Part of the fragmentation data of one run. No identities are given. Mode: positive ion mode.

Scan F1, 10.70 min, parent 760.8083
129.9835 , 0.236;
159.9702 , 0.212;
197.9752 , 0.242;
200.9526 , 0.367;
226.9496 , 1.000;
265.9601 , 0.189;
284.9094 , 0.192;
285.9233 , 0.209;
294.9366 , 0.202;
336.9229 , 0.256;
352.8907 , 0.263;
362.9235 , 0.259;
363.9245 , 0.185;
404.9109 , 0.202;
420.8848 , 0.330;
494.5582 , 0.323;
540.8909 , 0.424;
608.8777 , 0.239

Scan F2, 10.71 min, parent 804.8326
158.9641 , 0.362;
218.9208 , 0.178;
226.9491 , 1.000;
228.9565 , 0.215;
265.9724 , 0.238;
284.9084 , 0.174;
294.9496 , 0.262;
295.9439 , 0.221;
362.9345 , 0.269;
362.9651 , 0.205;
430.9178 , 0.228;
431.9331 , 0.191;
566.8862 , 0.322;
634.8718 , 0.335;
666.8338 , 0.191;
697.2101 , 0.205;
703.8469 , 0.181;
787.8168 , 0.198

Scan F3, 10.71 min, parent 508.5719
106.9530 , 0.746;
136.0520 , 1.000;
153.0889 , 0.612;
158.9638 , 0.806;
167.0779 , 0.746;
226.9463 , 0.657;
256.2578 , 0.866;
268.3047 , 0.642;
270.3164 , 0.881;
287.2275 , 0.687;
360.2442 , 0.746;
391.2417 , 0.612;
463.3199 , 0.791;
468.2248 , 0.597;
505.3112 , 0.642;
505.3784 , 0.731;
506.3049 , 0.955;
506.5607 , 0.612

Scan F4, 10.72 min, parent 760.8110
129.9905 , 0.135;
159.9730 , 0.141;
200.9526 , 0.143;
216.9192 , 0.170;
226.9505 , 1.000;
284.9163 , 0.216;
294.9366 , 0.185;
296.9445 , 0.128;
352.8968 , 0.157;
362.9297 , 0.243;
420.8860 , 0.181;
430.9120 , 0.190;
463.8984 , 0.124;
472.9023 , 0.128;
494.5659 , 0.183;
495.5721 , 0.210;
551.4628 , 0.157;
660.8346 , 0.139

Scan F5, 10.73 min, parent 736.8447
158.9628 , 0.225;
159.9680 , 0.128;
200.9605 , 0.131;
226.9529 , 1.000;
228.9520 , 0.157;
265.9531 , 0.118;
294.9456 , 0.162;
362.9221 , 0.479;
377.3228 , 0.144;
422.8758 , 0.154;
430.9155 , 0.544;
437.1834 , 0.118;
498.8964 , 0.202;
503.8319 , 0.123;
530.8611 , 0.183;
599.0854 , 0.120;
668.5003 , 0.120;
672.4321 , 0.134

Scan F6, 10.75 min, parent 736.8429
158.9639 , 0.250;
164.0456 , 0.171;
200.9458 , 0.161;
226.9505 , 1.000;
362.9216 , 0.523;
363.9260 , 0.171;
395.9232 , 0.234;
420.8837 , 0.181;
430.9091 , 0.349;
451.0891 , 0.171;
462.8714 , 0.164;
498.8979 , 0.477;
530.8676 , 0.240;
566.8943 , 0.194;
615.0486 , 0.220;
628.9307 , 0.168;
634.8669 , 0.247;
702.8523 , 0.434

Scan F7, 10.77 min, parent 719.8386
129.9879 , 0.151;
158.9648 , 0.376;
226.9517 , 1.000;
242.9253 , 0.298;
243.9443 , 0.328;
244.9790 , 0.129;
336.9181 , 0.172;
362.9221 , 0.151;
378.9198 , 0.139;
391.9062 , 0.162;
419.3133 , 0.164;
445.2204 , 0.146;
446.9059 , 0.242;
540.8944 , 0.134;
582.8814 , 0.162;
649.5497 , 0.136;
659.0895 , 0.154;
716.4724 , 0.149

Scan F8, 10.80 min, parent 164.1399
92.0491 , 0.107;
106.0718 , 0.103;
107.0749 , 0.076;
118.0633 , 0.073;
119.0688 , 0.079;
120.0798 , 0.128;
121.0858 , 0.218;
122.0603 , 0.067;
134.0974 , 0.807;
135.1039 , 1.000;
136.1069 , 0.323;
136.1400 , 0.116;
137.1451 , 0.068;
146.1012 , 0.082;
147.0888 , 0.085;
148.1124 , 0.443;
149.1184 , 0.412;
150.1217 , 0.089

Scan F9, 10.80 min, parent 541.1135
129.9874 , 0.184;
135.0044 , 0.174;
158.9646 , 0.089;
170.0776 , 0.083;
200.9499 , 0.545;
208.9544 , 0.091;
216.9170 , 0.093;
226.9626 , 0.103;
242.9402 , 0.098;
244.9201 , 0.083;
249.1553 , 0.093;
268.9439 , 0.151;
268.9665 , 0.100;
294.9482 , 0.084;
332.9105 , 0.088;
363.7045 , 0.098;
436.1014 , 0.089;
541.1193 , 1.000

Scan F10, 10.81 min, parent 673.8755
158.9635 , 0.241;
200.9494 , 0.640;
210.0836 , 0.178;
226.9519 , 1.000;
242.9273 , 0.198;
243.9319 , 0.188;
265.9618 , 0.818;
304.1826 , 0.205;
336.9255 , 0.594;
399.1974 , 0.208;
430.9225 , 0.198;
439.2115 , 0.191;
441.9434 , 0.175;
447.8958 , 0.211;
504.8589 , 0.208;
559.5250 , 0.188;
574.5329 , 0.175;
650.8751 , 0.185

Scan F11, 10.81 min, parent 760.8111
158.9634 , 0.375;
216.9196 , 0.236;
226.9495 , 1.000;
244.9949 , 0.193;
265.9521 , 0.319;
310.9078 , 0.173;
353.8922 , 0.289;
362.9203 , 0.399;
366.9110 , 0.189;
420.8821 , 0.369;
422.8814 , 0.309;
472.8996 , 0.203;
489.8933 , 0.216;
494.5805 , 0.335;
495.5477 , 0.186;
570.8610 , 0.213;
606.8740 , 0.176;
700.9189 , 0.216

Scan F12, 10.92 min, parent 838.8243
158.9634 , 0.125;
226.9516 , 0.523;
242.9308 , 0.041;
265.9585 , 0.046;
294.9363 , 0.150;
362.9270 , 0.481;
430.9111 , 1.000;
431.9132 , 0.143;
432.9164 , 0.081;
498.8994 , 0.179;
565.3395 , 0.041;
566.8870 , 0.137;
634.8777 , 0.048;
770.8458 , 0.051;
805.0519 , 0.046

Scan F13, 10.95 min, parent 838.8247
158.9618 , 0.129;
226.9483 , 0.654;
294.9385 , 0.174;
362.9251 , 0.767;
363.9231 , 0.099;
379.9118 , 0.071;
430.9146 , 1.000;
431.0819 , 0.056;
431.9164 , 0.106;
432.9087 , 0.066;
488.8662 , 0.067;
498.9028 , 0.447;
505.8732 , 0.054;
566.8849 , 0.130;
641.8119 , 0.065;
642.8207 , 0.057;
666.8313 , 0.054;
776.5321 , 0.054

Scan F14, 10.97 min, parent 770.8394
158.9635 , 0.140;
226.9498 , 1.000;
227.9556 , 0.059;
294.9368 , 0.156;
362.9241 , 0.434;
430.9122 , 0.434;
431.9174 , 0.055;
498.8962 , 0.085;
566.9042 , 0.048;
768.5117 , 0.041

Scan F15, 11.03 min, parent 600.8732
200.9547 , 0.070;
226.9506 , 1.000;
227.9573 , 0.100;
243.9398 , 0.056;
294.9334 , 0.106;
311.0339 , 0.066;
336.9175 , 0.126;
362.9247 , 0.148;
363.9211 , 0.086;
394.8867 , 0.056;
395.1131 , 0.066;
410.8638 , 0.059;
430.9117 , 0.203;
462.8778 , 0.061;
488.8890 , 0.078;
498.8929 , 0.146;
527.8892 , 0.057;
535.2074 , 0.054

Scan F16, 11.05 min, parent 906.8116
158.9612 , 0.130;
159.9650 , 0.069;
226.9497 , 0.622;
294.9319 , 0.123;
294.9520 , 0.127;
362.9255 , 0.496;
363.9196 , 0.085;
430.9135 , 1.000;
431.9169 , 0.094;
498.9004 , 0.411;
499.9050 , 0.117;
500.9086 , 0.086;
566.8840 , 0.488;
567.8875 , 0.115;
634.8824 , 0.187;
702.8473 , 0.167;
703.8725 , 0.075;
704.8593 , 0.073

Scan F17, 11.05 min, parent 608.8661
129.9889 , 0.249;
158.9637 , 0.155;
200.9517 , 0.684;
226.9507 , 0.457;
242.9212 , 0.177;
265.9599 , 0.532;
267.9879 , 0.175;
268.9321 , 0.197;
294.9444 , 0.188;
336.9259 , 1.000;
362.9248 , 0.316;
404.9074 , 0.354;
430.9011 , 0.150;
431.9134 , 0.144;
444.9518 , 0.161;
474.9395 , 0.163;
476.2459 , 0.199;
606.6868 , 0.144

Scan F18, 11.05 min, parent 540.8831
129.9855 , 0.214;
135.0044 , 0.170;
158.9658 , 0.135;
175.9592 , 0.165;
200.9510 , 1.000;
206.1416 , 0.137;
207.1257 , 0.107;
226.9530 , 0.280;
265.9652 , 0.151;
337.0331 , 0.102;
373.2235 , 0.132;
384.8428 , 0.121;
406.1655 , 0.135;
409.2919 , 0.140;
447.8067 , 0.121;
495.3698 , 0.113;
539.2803 , 0.102;
539.3404 , 0.121

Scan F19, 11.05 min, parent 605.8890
129.9911 , 0.236;
132.9658 , 0.110;
158.9621 , 0.328;
162.9946 , 0.120;
193.0857 , 0.118;
197.9724 , 0.259;
200.9507 , 0.649;
221.9725 , 0.161;
226.9502 , 0.413;
243.9398 , 0.156;
265.9607 , 1.000;
266.9630 , 0.210;
267.0829 , 0.200;
329.2455 , 0.161;
336.9217 , 0.192;
343.1991 , 0.179;
390.3240 , 0.118;
541.8530 , 0.167

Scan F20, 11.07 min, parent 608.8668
132.9887 , 0.102;
158.9624 , 0.320;
186.1011 , 0.153;
197.9750 , 0.119;
200.9516 , 0.494;
201.9535 , 0.102;
202.9510 , 0.155;
226.9508 , 1.000;
243.9353 , 0.176;
265.9634 , 0.297;
268.9433 , 0.100;
269.9528 , 0.112;
270.9738 , 0.100;
298.9121 , 0.131;
336.9240 , 0.186;
362.9296 , 0.112;
365.1971 , 0.117;
505.3280 , 0.110

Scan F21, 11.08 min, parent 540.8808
129.9867 , 0.215;
158.9635 , 0.350;
162.9388 , 0.093;
174.9417 , 0.130;
198.9844 , 0.112;
200.9503 , 1.000;
201.9539 , 0.103;
226.9533 , 0.327;
243.9521 , 0.173;
249.1582 , 0.105;
265.9611 , 0.098;
271.9937 , 0.093;
322.1629 , 0.103;
324.8727 , 0.098;
336.9289 , 0.093;
360.9841 , 0.103;
505.2430 , 0.112;
538.2688 , 0.109

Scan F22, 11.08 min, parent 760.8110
140.1489 , 0.195;
153.0516 , 0.212;
216.9241 , 0.531;
217.1073 , 0.186;
226.9529 , 1.000;
242.9244 , 0.254;
265.9643 , 0.248;
286.9133 , 0.231;
352.8964 , 0.254;
362.9283 , 0.309;
379.9123 , 0.189;
404.9317 , 0.316;
418.9386 , 0.277;
420.8839 , 0.192;
421.9011 , 0.277;
472.9032 , 0.300;
531.4478 , 0.189;
540.8945 , 0.264

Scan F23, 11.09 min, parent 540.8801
129.9857 , 0.324;
158.9622 , 0.163;
197.9689 , 0.184;
198.9761 , 0.125;
199.9767 , 0.137;
200.9514 , 1.000;
200.9911 , 0.210;
201.9544 , 0.181;
209.9826 , 0.155;
226.9524 , 0.303;
231.0930 , 0.178;
260.1748 , 0.131;
265.9622 , 0.189;
270.9806 , 0.137;
271.0854 , 0.122;
336.9202 , 0.143;
450.2995 , 0.166;
507.3031 , 0.169

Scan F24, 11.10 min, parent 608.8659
140.9606 , 0.123;
158.9638 , 0.280;
197.9684 , 0.092;
200.9510 , 1.000;
202.9539 , 0.127;
221.9727 , 0.092;
226.9499 , 0.142;
227.9514 , 0.127;
243.9332 , 0.088;
265.9619 , 0.280;
266.9612 , 0.095;
269.9562 , 0.105;
310.9042 , 0.093;
336.9231 , 0.206;
337.8852 , 0.088;
378.9008 , 0.093;
404.9035 , 0.105;
404.9475 , 0.095

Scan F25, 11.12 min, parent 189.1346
91.0553 , 0.090;
108.9068 , 0.105;
132.0795 , 0.127;
134.0969 , 1.000;
135.1032 , 0.115;
145.0759 , 0.125;
146.1038 , 0.145;
148.1181 , 0.115;
149.1194 , 0.392;
150.1276 , 0.110;
157.0790 , 0.137;
158.0933 , 0.120;
159.1033 , 0.130;
172.1135 , 0.105;
174.1324 , 0.120;
187.1293 , 0.142;
189.1327 , 0.105

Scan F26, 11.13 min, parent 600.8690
90.9812 , 0.126;
106.9530 , 0.092;
128.9557 , 0.101;
158.9646 , 0.318;
200.9527 , 0.198;
226.9525 , 1.000;
259.0242 , 0.092;
294.9386 , 0.164;
336.9122 , 0.156;
362.9282 , 0.496;
398.0775 , 0.086;
430.9113 , 0.459;
431.9329 , 0.105;
465.2061 , 0.084;
498.8992 , 0.102;
545.4832 , 0.098;
597.5919 , 0.135;
598.9343 , 0.089

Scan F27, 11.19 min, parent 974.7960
158.9609 , 0.260;
226.9508 , 0.300;
227.0052 , 0.175;
227.9567 , 0.146;
295.9426 , 0.149;
362.9257 , 0.294;
363.9309 , 0.140;
381.0177 , 0.140;
430.9091 , 1.000;
431.9166 , 0.344;
437.1852 , 0.149;
498.8970 , 0.778;
499.9021 , 0.143;
556.8826 , 0.175;
566.8808 , 0.627;
634.8818 , 0.455;
702.8561 , 0.528;
906.8674 , 0.248

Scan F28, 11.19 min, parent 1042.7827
226.9480 , 1.000;
242.9176 , 0.175;
362.9294 , 0.278;
430.9079 , 0.240;
498.8905 , 0.198;
499.9014 , 0.186;
634.8740 , 0.305;
702.8509 , 0.370;
702.9147 , 0.154;
704.8842 , 0.169;
770.8463 , 0.278;
838.8259 , 0.195;
906.8205 , 0.435;
907.8267 , 0.195;
910.8391 , 0.172;
937.8358 , 0.166;
940.8428 , 0.154;
1010.3452 , 0.189

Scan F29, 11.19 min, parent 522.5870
98.1023 , 0.050;
129.9876 , 0.047;
158.9669 , 0.055;
159.1100 , 0.043;
184.9757 , 0.052;
194.1153 , 0.039;
214.9860 , 0.051;
216.9221 , 0.052;
230.9290 , 0.041;
253.0649 , 0.045;
348.2790 , 0.044;
386.1862 , 0.049;
387.3329 , 0.044;
393.1000 , 0.050;
456.2681 , 0.051;
520.4442 , 0.053;
520.5801 , 0.040;
522.5930 , 1.000

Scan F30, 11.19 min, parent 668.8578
158.9632 , 0.199;
200.9708 , 0.205;
211.0966 , 0.205;
226.9503 , 1.000;
294.9389 , 0.288;
311.1103 , 0.209;
354.8800 , 0.168;
362.9267 , 0.500;
367.2338 , 0.182;
396.8891 , 0.175;
430.9106 , 0.435;
432.9181 , 0.199;
465.2216 , 0.188;
498.9026 , 0.281;
502.8737 , 0.188;
566.8957 , 0.329;
634.8615 , 0.264;
634.8704 , 0.192

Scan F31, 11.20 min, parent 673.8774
200.9509 , 1.000;
226.9474 , 0.350;
243.9500 , 0.142;
248.1251 , 0.127;
265.9606 , 0.288;
266.9577 , 0.167;
268.9383 , 0.180;
310.9138 , 0.127;
336.9244 , 0.365;
337.9257 , 0.135;
362.9276 , 0.235;
390.8699 , 0.132;
404.8933 , 0.140;
515.8875 , 0.150;
519.3765 , 0.135;
546.7874 , 0.125;
589.3073 , 0.127;
671.4690 , 0.142

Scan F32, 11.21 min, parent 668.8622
226.9492 , 1.000;
227.9568 , 0.104;
228.9464 , 0.091;
242.9197 , 0.116;
249.1576 , 0.091;
278.1786 , 0.094;
294.9386 , 0.228;
362.9243 , 0.311;
394.8817 , 0.165;
430.9147 , 0.268;
431.9093 , 0.106;
502.8783 , 0.098;
515.9083 , 0.091;
566.8822 , 0.163;
630.4127 , 0.142;
634.8726 , 0.193;
641.2115 , 0.112;
647.6022 , 0.114

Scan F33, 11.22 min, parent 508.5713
107.9696 , 0.918;
132.9908 , 0.726;
134.9972 , 0.863;
158.9686 , 0.905;
161.0160 , 0.521;
195.0592 , 0.589;
226.9483 , 0.493;
237.1152 , 0.480;
256.2949 , 1.000;
270.3283 , 0.932;
279.1520 , 0.740;
301.1383 , 0.630;
301.2073 , 0.740;
303.1550 , 0.576;
349.1896 , 0.767;
458.8564 , 0.534;
469.3559 , 0.699;
505.3314 , 0.740

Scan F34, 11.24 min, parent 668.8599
158.9625 , 0.346;
200.9587 , 0.146;
226.9500 , 1.000;
228.9559 , 0.134;
265.9757 , 0.217;
327.0040 , 0.134;
362.9249 , 0.383;
363.9327 , 0.134;
364.9319 , 0.203;
400.9175 , 0.151;
404.9069 , 0.146;
430.9126 , 0.671;
514.8806 , 0.209;
533.2169 , 0.174;
566.8790 , 0.237;
593.8602 , 0.166;
603.0909 , 0.143;
633.9031 , 0.197

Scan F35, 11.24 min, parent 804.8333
133.0855 , 0.163;
158.9635 , 0.211;
226.9530 , 1.000;
227.9518 , 0.208;
242.9219 , 0.180;
294.9395 , 0.269;
362.9213 , 0.514;
430.9160 , 0.289;
463.8684 , 0.201;
465.2024 , 0.167;
498.9031 , 0.299;
566.8888 , 0.252;
583.8588 , 0.167;
702.8594 , 0.259;
703.8417 , 0.177;
709.3699 , 0.208;
770.8320 , 0.228;
799.9455 , 0.224

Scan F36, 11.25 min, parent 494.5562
125.1313 , 0.291;
144.1520 , 0.115;
158.9623 , 1.000;
184.9847 , 0.392;
214.9666 , 0.257;
217.1049 , 0.250;
217.9384 , 0.203;
223.1280 , 0.372;
226.9489 , 0.236;
226.9660 , 0.844;
288.8860 , 0.365;
372.0029 , 0.230;
389.2603 , 0.365;
431.3192 , 0.324;
441.4504 , 0.250;
491.3794 , 0.345;
492.3505 , 0.311

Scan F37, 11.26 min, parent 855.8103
90.9755 , 0.170;
158.9656 , 0.590;
226.9514 , 1.000;
265.9668 , 0.197;
287.1635 , 0.167;
362.9268 , 0.323;
378.9248 , 0.189;
379.9254 , 0.172;
380.9225 , 0.159;
394.8914 , 0.167;
430.9179 , 0.280;
446.8917 , 0.332;
447.9017 , 0.448;
448.9061 , 0.146;
469.9362 , 0.178;
530.1058 , 0.154;
609.1027 , 0.151;
610.8426 , 0.154

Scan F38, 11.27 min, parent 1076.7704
90.9764 , 0.136;
129.9860 , 0.123;
158.9652 , 0.128;
200.9520 , 0.191;
226.9509 , 1.000;
227.9579 , 0.154;
294.9307 , 0.123;
362.9237 , 0.444;
421.2525 , 0.167;
430.8966 , 0.123;
430.9282 , 0.222;
469.9246 , 0.151;
498.9010 , 0.128;
558.8763 , 0.120;
598.8402 , 0.120;
817.8654 , 0.209;
835.0919 , 0.144;
843.3188 , 0.170

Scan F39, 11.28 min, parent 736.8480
158.9651 , 0.357;
226.9491 , 1.000;
227.9478 , 0.162;
336.9287 , 0.162;
362.9186 , 0.300;
382.0947 , 0.171;
383.3016 , 0.159;
430.9082 , 0.438;
431.9176 , 0.306;
462.8708 , 0.165;
498.9041 , 0.228;
500.9167 , 0.168;
522.6064 , 0.210;
566.8869 , 0.246;
638.8404 , 0.168;
641.9326 , 0.168;
673.8953 , 0.159;
703.8766 , 0.159

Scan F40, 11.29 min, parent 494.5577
158.9642 , 0.091;
164.0760 , 0.125;
165.9216 , 0.093;
173.0146 , 0.082;
216.9227 , 0.123;
226.9494 , 0.211;
243.9330 , 0.105;
270.3186 , 0.091;
284.9777 , 0.082;
311.1596 , 0.091;
336.1782 , 0.105;
357.1445 , 0.089;
371.9821 , 0.105;
385.1663 , 0.100;
408.2009 , 0.086;
437.2146 , 0.120;
464.2823 , 0.123;
494.5624 , 1.000

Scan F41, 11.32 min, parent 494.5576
158.9640 , 0.100;
208.9418 , 0.071;
213.1425 , 0.060;
216.9246 , 0.109;
226.9520 , 0.213;
257.1681 , 0.066;
307.2152 , 0.080;
335.2622 , 0.046;
350.9576 , 0.057;
359.1436 , 0.045;
427.2672 , 0.049;
434.2642 , 0.068;
439.3051 , 0.062;
463.2527 , 0.076;
473.2305 , 0.052;
491.3278 , 0.058;
492.2678 , 0.060;
494.5620 , 1.000

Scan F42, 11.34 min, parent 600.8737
90.9751 , 0.159;
128.0685 , 0.137;
158.9644 , 0.451;
200.9481 , 0.149;
226.9506 , 1.000;
242.9240 , 0.174;
249.1514 , 0.152;
294.9363 , 0.186;
336.9080 , 0.140;
362.9238 , 0.469;
394.8901 , 0.149;
430.9070 , 0.540;
431.9127 , 0.177;
498.9049 , 0.567;
498.9633 , 0.180;
555.5292 , 0.149;
566.8790 , 0.219;
597.2720 , 0.159

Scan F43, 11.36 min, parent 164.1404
94.0804 , 0.068;
105.0720 , 0.063;
106.0616 , 0.077;
108.0796 , 0.054;
119.0709 , 0.057;
120.0807 , 0.128;
121.0857 , 0.069;
122.1004 , 0.071;
133.0671 , 0.066;
133.0831 , 0.054;
134.0967 , 0.651;
135.1039 , 1.000;
136.1112 , 0.086;
147.1059 , 0.043;
148.1107 , 0.135;
149.1179 , 0.180;
150.1190 , 0.053;
164.1431 , 0.199

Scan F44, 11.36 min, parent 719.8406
200.9512 , 0.237;
226.9510 , 1.000;
227.9590 , 0.158;
243.9504 , 0.132;
311.9477 , 0.115;
313.9826 , 0.115;
362.9260 , 0.303;
363.1774 , 0.113;
379.9217 , 0.218;
380.9456 , 0.139;
418.9272 , 0.152;
430.9187 , 0.177;
457.1718 , 0.126;
469.9229 , 0.111;
476.3121 , 0.145;
561.3771 , 0.122;
606.8941 , 0.113;
717.5239 , 0.120

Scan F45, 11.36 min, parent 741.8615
200.9490 , 0.453;
226.9526 , 0.501;
234.8935 , 0.165;
242.9245 , 0.186;
265.9630 , 0.390;
268.9410 , 0.183;
294.9406 , 0.273;
299.1915 , 0.195;
333.9537 , 0.162;
336.9270 , 1.000;
362.9194 , 0.264;
401.9395 , 0.273;
403.9355 , 0.228;
404.9096 , 0.288;
437.8824 , 0.165;
448.2121 , 0.168;
522.6085 , 0.195;
582.8731 , 0.186

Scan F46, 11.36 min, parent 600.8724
135.0047 , 0.136;
158.9663 , 0.213;
191.0726 , 0.136;
226.9514 , 1.000;
227.9611 , 0.363;
228.9594 , 0.289;
240.9592 , 0.113;
266.9697 , 0.127;
294.9400 , 0.196;
362.9316 , 0.182;
404.9000 , 0.127;
406.9650 , 0.171;
431.9309 , 0.148;
463.1484 , 0.139;
498.9066 , 0.213;
598.2960 , 0.143;
598.5784 , 0.115;
599.2894 , 0.157

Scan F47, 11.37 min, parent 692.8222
142.9431 , 0.125;
158.0181 , 0.140;
158.9623 , 0.369;
184.0736 , 0.123;
200.9489 , 0.304;
216.9209 , 0.546;
226.9523 , 1.000;
227.9506 , 0.192;
276.9378 , 0.160;
294.9402 , 0.266;
355.8945 , 0.125;
360.9167 , 0.130;
362.9254 , 0.229;
434.8808 , 0.156;
437.8824 , 0.125;
570.8472 , 0.130;
624.8462 , 0.125;
689.4616 , 0.147

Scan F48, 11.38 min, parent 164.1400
104.0482 , 0.065;
106.0655 , 0.058;
107.0736 , 0.123;
120.0800 , 0.278;
121.0898 , 0.153;
122.0975 , 0.089;
133.1013 , 0.049;
133.9867 , 0.066;
134.0966 , 0.868;
135.1033 , 1.000;
135.9658 , 0.040;
136.1072 , 0.151;
137.0983 , 0.040;
146.0918 , 0.070;
148.1123 , 0.252;
149.1193 , 0.208;
149.1474 , 0.058

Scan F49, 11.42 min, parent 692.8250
158.9629 , 0.252;
200.9498 , 0.138;
216.9227 , 0.295;
226.9519 , 1.000;
265.9637 , 0.173;
266.9787 , 0.144;
270.9851 , 0.138;
284.9095 , 0.141;
294.9365 , 0.203;
300.9142 , 0.187;
336.9141 , 0.192;
352.8999 , 0.290;
354.9106 , 0.249;
362.9232 , 0.241;
375.9348 , 0.160;
378.8925 , 0.201;
400.9760 , 0.149;
446.8661 , 0.173

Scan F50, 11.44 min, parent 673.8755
128.9756 , 0.158;
129.9868 , 0.158;
137.0538 , 0.158;
200.9511 , 0.462;
226.9484 , 1.000;
265.9593 , 0.465;
266.9657 , 0.321;
268.9450 , 0.223;
268.9692 , 0.152;
286.1416 , 0.155;
336.9305 , 0.383;
337.9323 , 0.141;
362.9164 , 0.383;
404.9144 , 0.290;
447.9051 , 0.158;
528.1676 , 0.194;
540.9126 , 0.146;
584.8671 , 0.152

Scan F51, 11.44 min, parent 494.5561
134.9951 , 0.121;
158.9593 , 0.262;
159.9699 , 0.081;
216.9195 , 0.159;
226.9585 , 0.114;
227.2155 , 0.128;
230.9052 , 0.070;
264.1636 , 0.144;
295.1425 , 0.090;
322.1627 , 0.105;
357.1787 , 0.184;
381.1310 , 0.081;
381.2942 , 0.087;
429.2454 , 0.112;
478.5023 , 0.036;
494.5630 , 1.000

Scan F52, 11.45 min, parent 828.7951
129.9883 , 0.232;
159.1228 , 0.166;
176.9796 , 0.214;
216.9210 , 0.301;
219.9254 , 0.201;
226.9482 , 1.000;
242.9149 , 0.180;
284.9127 , 0.204;
362.9268 , 0.453;
420.8846 , 0.214;
430.9165 , 0.498;
485.0678 , 0.183;
488.8695 , 0.204;
558.8711 , 0.322;
559.5005 , 0.170;
609.8819 , 0.190;
678.8804 , 0.201;
715.8810 , 0.183

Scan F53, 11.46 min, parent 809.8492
150.1264 , 0.545;
158.9647 , 0.214;
226.9498 , 1.000;
265.9621 , 0.910;
336.9279 , 0.478;
362.9241 , 0.378;
401.9414 , 0.689;
404.9137 , 0.622;
430.9166 , 0.468;
431.8801 , 0.217;
446.9048 , 0.211;
448.9106 , 0.231;
469.9283 , 0.431;
472.9036 , 0.281;
498.9097 , 0.308;
537.9031 , 0.227;
540.8387 , 0.217;
583.8760 , 0.214

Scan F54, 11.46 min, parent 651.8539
106.9488 , 0.176;
107.9635 , 0.149;
158.9698 , 0.366;
159.9675 , 0.155;
174.9410 , 0.179;
181.0775 , 0.199;
193.1962 , 0.208;
197.9777 , 0.155;
200.9600 , 0.196;
226.9485 , 1.000;
227.9589 , 0.199;
242.9247 , 0.295;
285.1125 , 0.158;
310.9104 , 0.149;
329.2381 , 0.202;
362.9257 , 0.333;
404.9171 , 0.152;
649.3871 , 0.158

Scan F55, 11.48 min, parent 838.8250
158.9638 , 0.208;
226.9510 , 0.920;
227.9582 , 0.066;
265.9705 , 0.066;
294.9389 , 0.211;
362.9281 , 0.796;
363.9310 , 0.070;
364.9232 , 0.087;
398.9153 , 0.063;
430.9129 , 1.000;
431.9120 , 0.087;
497.2238 , 0.066;
498.9010 , 0.456;
499.9037 , 0.080;
566.8860 , 0.123;
567.8879 , 0.074;
594.3301 , 0.076;
770.8507 , 0.093

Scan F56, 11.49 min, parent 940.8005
223.0565 , 0.160;
226.9509 , 1.000;
227.9574 , 0.270;
228.9623 , 0.249;
239.1183 , 0.160;
242.9371 , 0.145;
265.9675 , 0.145;
362.9225 , 0.427;
371.1700 , 0.166;
393.2989 , 0.157;
430.9161 , 0.513;
498.8957 , 0.234;
523.1179 , 0.151;
556.8781 , 0.169;
583.9448 , 0.140;
597.8966 , 0.166;
603.0073 , 0.160;
702.8466 , 0.145

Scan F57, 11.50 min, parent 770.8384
158.9640 , 0.067;
200.9585 , 0.050;
222.1064 , 0.046;
226.9504 , 1.000;
227.9566 , 0.131;
294.9374 , 0.311;
295.9389 , 0.045;
321.1463 , 0.046;
347.8683 , 0.046;
362.9240 , 0.552;
363.9308 , 0.091;
430.9140 , 0.434;
431.9209 , 0.098;
446.9110 , 0.049;
498.9013 , 0.122;
502.9427 , 0.046;
556.8641 , 0.052;
566.9245 , 0.065

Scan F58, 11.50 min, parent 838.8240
158.9671 , 0.089;
226.9507 , 0.495;
227.9515 , 0.048;
294.9379 , 0.191;
295.9556 , 0.061;
362.9259 , 0.655;
363.9202 , 0.065;
364.9371 , 0.049;
378.9012 , 0.053;
422.8998 , 0.060;
430.9157 , 1.000;
431.9093 , 0.063;
432.9240 , 0.050;
493.3132 , 0.046;
498.9012 , 0.329;
566.8878 , 0.078;
569.8807 , 0.047;
634.8696 , 0.052

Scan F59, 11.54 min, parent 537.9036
90.9756 , 0.155;
129.9877 , 0.108;
135.0002 , 0.121;
140.0127 , 0.118;
158.9647 , 0.400;
197.9784 , 0.150;
200.9512 , 1.000;
202.9828 , 0.116;
226.9532 , 0.255;
232.9549 , 0.153;
243.9404 , 0.111;
263.1693 , 0.132;
265.1100 , 0.171;
265.9608 , 0.274;
407.2023 , 0.187;
409.2208 , 0.118;
467.3126 , 0.113;
535.3415 , 0.126

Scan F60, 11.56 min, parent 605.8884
128.9582 , 0.074;
129.9911 , 0.164;
158.9645 , 0.200;
197.9749 , 0.088;
200.9507 , 1.000;
226.9510 , 0.376;
226.9907 , 0.073;
243.9439 , 0.070;
265.1136 , 0.104;
265.9633 , 0.473;
266.9665 , 0.145;
268.9477 , 0.068;
301.2128 , 0.066;
336.9232 , 0.208;
336.9616 , 0.085;
337.9341 , 0.062;
364.9364 , 0.065;
603.5668 , 0.100

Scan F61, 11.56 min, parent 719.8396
158.9617 , 0.130;
226.9533 , 1.000;
259.2041 , 0.138;
294.9457 , 0.130;
362.9281 , 0.430;
380.9271 , 0.146;
404.9151 , 0.130;
430.9205 , 0.276;
446.8971 , 0.202;
447.9097 , 0.169;
498.8986 , 0.135;
522.6143 , 0.166;
541.9574 , 0.135;
566.8879 , 0.135;
598.8444 , 0.161;
634.8919 , 0.146;
676.8683 , 0.174;
681.9258 , 0.138

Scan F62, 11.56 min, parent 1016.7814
158.9641 , 0.298;
169.0752 , 0.163;
226.9522 , 1.000;
265.9658 , 0.186;
362.9299 , 0.252;
404.9130 , 0.278;
405.1854 , 0.155;
430.9198 , 0.172;
472.9050 , 0.301;
473.9014 , 0.166;
514.8726 , 0.218;
537.9125 , 0.158;
540.8941 , 0.284;
567.8997 , 0.163;
605.8899 , 0.275;
608.8745 , 0.264;
702.8668 , 0.158;
922.8231 , 0.175

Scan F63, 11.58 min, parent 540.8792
129.9881 , 0.160;
130.9837 , 0.187;
158.9672 , 0.230;
174.9760 , 0.135;
197.9835 , 0.141;
200.9508 , 1.000;
226.9457 , 0.248;
229.0344 , 0.138;
243.9408 , 0.224;
265.9647 , 0.264;
270.9757 , 0.248;
294.9446 , 0.135;
336.9348 , 0.196;
403.2752 , 0.169;
506.8594 , 0.147;
538.4030 , 0.135;
539.2761 , 0.215;
539.3408 , 0.153

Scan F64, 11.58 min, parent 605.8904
129.9870 , 0.227;
158.9639 , 0.362;
175.9487 , 0.164;
200.9514 , 1.000;
217.0106 , 0.145;
221.0871 , 0.155;
226.9487 , 0.819;
227.9510 , 0.145;
228.9561 , 0.161;
239.9590 , 0.145;
264.9279 , 0.155;
265.9613 , 0.474;
266.9674 , 0.145;
268.9358 , 0.174;
336.9177 , 0.474;
337.2417 , 0.211;
362.1763 , 0.197;
583.1510 , 0.234

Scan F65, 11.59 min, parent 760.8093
158.9634 , 0.367;
226.9525 , 1.000;
236.1729 , 0.188;
249.1552 , 0.198;
265.9646 , 0.278;
267.9653 , 0.204;
271.9873 , 0.185;
294.9207 , 0.207;
336.9275 , 0.410;
349.9384 , 0.210;
352.8875 , 0.194;
362.9227 , 0.179;
363.9282 , 0.176;
371.2157 , 0.204;
420.8838 , 0.228;
420.9360 , 0.170;
430.9145 , 0.194;
582.8434 , 0.182

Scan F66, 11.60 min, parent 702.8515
158.9648 , 0.136;
226.9504 , 1.000;
227.9564 , 0.047;
228.9525 , 0.059;
294.9403 , 0.130;
362.9243 , 0.334;
363.9361 , 0.046;
430.9113 , 0.164;
498.8972 , 0.065;
566.9127 , 0.053

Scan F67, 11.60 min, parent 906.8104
90.9771 , 0.087;
218.9082 , 0.083;
226.9497 , 0.673;
294.9335 , 0.129;
362.9268 , 0.572;
363.9237 , 0.154;
430.9125 , 0.768;
431.9193 , 0.124;
498.9006 , 1.000;
499.8997 , 0.160;
500.0043 , 0.080;
566.8885 , 0.315;
566.9636 , 0.081;
567.8849 , 0.081;
634.8683 , 0.195;
635.8674 , 0.095;
702.8547 , 0.102;
770.8660 , 0.164

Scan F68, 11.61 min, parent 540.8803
129.9857 , 0.307;
158.9635 , 0.299;
181.0801 , 0.156;
198.9476 , 0.123;
200.9502 , 1.000;
201.9540 , 0.151;
205.0855 , 0.148;
226.9515 , 0.511;
247.9561 , 0.159;
265.9488 , 0.293;
265.9715 , 0.198;
267.0924 , 0.168;
291.1489 , 0.140;
310.9737 , 0.120;
369.1703 , 0.129;
393.1675 , 0.131;
434.8959 , 0.190;
537.6034 , 0.120

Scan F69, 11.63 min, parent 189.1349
106.8994 , 0.152;
108.9025 , 0.149;
118.0698 , 0.095;
120.0786 , 0.203;
131.0704 , 0.149;
133.9891 , 0.169;
134.0963 , 1.000;
135.1047 , 0.216;
144.0826 , 0.159;
144.1327 , 0.095;
146.0913 , 0.142;
149.1214 , 0.584;
150.1213 , 0.362;
151.1276 , 0.139;
159.1006 , 0.220;
160.1130 , 0.169;
173.1055 , 0.152;
174.1190 , 0.351

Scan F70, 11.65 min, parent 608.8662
158.9632 , 0.423;
175.0338 , 0.134;
197.9806 , 0.163;
198.9451 , 0.125;
200.9509 , 1.000;
226.9517 , 0.570;
227.9520 , 0.167;
242.9275 , 0.194;
265.9601 , 0.606;
266.9651 , 0.145;
336.9254 , 0.470;
362.9212 , 0.187;
401.9445 , 0.154;
403.2071 , 0.147;
404.9124 , 0.481;
430.9144 , 0.220;
471.1264 , 0.145;
576.3846 , 0.180

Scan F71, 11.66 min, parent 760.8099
158.9608 , 0.307;
200.9471 , 0.355;
218.9174 , 0.338;
226.9482 , 1.000;
227.9933 , 0.243;
294.9356 , 0.196;
294.9581 , 0.236;
336.9289 , 0.236;
349.9829 , 0.203;
352.8957 , 0.260;
362.9288 , 0.270;
393.3062 , 0.270;
420.8918 , 0.196;
430.9146 , 0.409;
472.8946 , 0.216;
494.5685 , 0.243;
540.9009 , 0.196;
640.8401 , 0.220

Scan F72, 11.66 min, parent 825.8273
158.9671 , 0.186;
226.9504 , 1.000;
242.9275 , 0.177;
265.9636 , 0.242;
302.9721 , 0.180;
336.2555 , 0.167;
362.9212 , 0.330;
363.9204 , 0.206;
420.8771 , 0.284;
430.9141 , 0.219;
446.8893 , 0.170;
489.0518 , 0.199;
498.9038 , 0.271;
522.6484 , 0.177;
566.8993 , 0.206;
641.9893 , 0.170;
692.8531 , 0.399;
702.8567 , 0.209

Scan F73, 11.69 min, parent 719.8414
135.0045 , 0.178;
158.9612 , 0.446;
200.9538 , 0.188;
226.9509 , 1.000;
242.9288 , 0.226;
294.9365 , 0.373;
304.9673 , 0.204;
310.9178 , 0.248;
333.9459 , 0.185;
362.9238 , 0.398;
378.9222 , 0.178;
401.9362 , 0.207;
404.9045 , 0.299;
407.1329 , 0.172;
420.8758 , 0.172;
430.9160 , 0.178;
466.8684 , 0.185;
540.8932 , 0.166

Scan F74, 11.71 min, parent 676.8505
200.9550 , 0.269;
226.9489 , 0.614;
243.9367 , 0.174;
307.0700 , 0.161;
310.9076 , 0.203;
336.9246 , 1.000;
337.0589 , 0.165;
337.9274 , 0.187;
338.9736 , 0.203;
362.9250 , 0.516;
393.2984 , 0.187;
401.9400 , 0.291;
402.9395 , 0.376;
404.9151 , 0.453;
430.9082 , 0.332;
472.9069 , 0.677;
473.9125 , 0.206;
500.9401 , 0.206

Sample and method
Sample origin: Acropora yongei
Instrument: maXis
Study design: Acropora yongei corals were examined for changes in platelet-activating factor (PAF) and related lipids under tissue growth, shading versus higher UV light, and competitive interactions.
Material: coral tissue extract
Extract: 70% methanol
Method: C18 UPLC, positive ESI, maXis Q-TOF
Data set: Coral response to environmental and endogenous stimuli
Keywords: coral, bleaching, growth, ontogeny
